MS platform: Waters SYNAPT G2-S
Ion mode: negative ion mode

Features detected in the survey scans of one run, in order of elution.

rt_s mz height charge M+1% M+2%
8 283.266 2.7e2 - - -
8 391.842 1.7e2 - - -
8 482.813 1.3e2 - - -
10 229.874 2.1e2 - - -
10 265.829 9.2e1 - - -
11 164.896 1.9e2 - - -
14 233.932 1.6e2 - - -
15 335.891 1.6e2 - - -
17 129.977 1.5e2 - - -
17 176.952 1.2e2 - - -
18 210.951 2.1e2 - - -
18 218.983 2.1e2 - - -
18 329.872 1.0e2 - - -
19 200.881 1.6e2 - - -
19 297.900 1.5e2 - - -
19 368.889 9.8e1 - - -
20 311.832 1.4e2 - - -
21 166.925 1.8e2 - - -
21 482.812 1.3e2 - - -
22 372.899 2.0e2 - - -
22 311.166 1.8e2 - - -
22 182.956 1.7e2 - - -
24 229.874 1.8e2 - - -
25 407.848 1.6e2 - - -
25 446.160 1.5e2 - - -
26 162.894 2.5e2 - - -
27 459.831 2.2e2 - - -
27 631.179 2.1e2 - - -
27 427.856 2.0e2 - - -
27 508.873 1.3e2 - - -
28 378.918 2.8e2 - - -
28 256.955 1.8e2 - - -
29 120.938 1.8e2 - - -
29 178.051 1.7e2 - - -
30 323.852 2.7e2 - - -
30 437.845 2.1e2 - - -
30 180.923 1.2e2 - - -
30 174.022 1.2e2 - - -
31 166.911 3.0e2 - - -
31 369.861 1.8e2 - - -
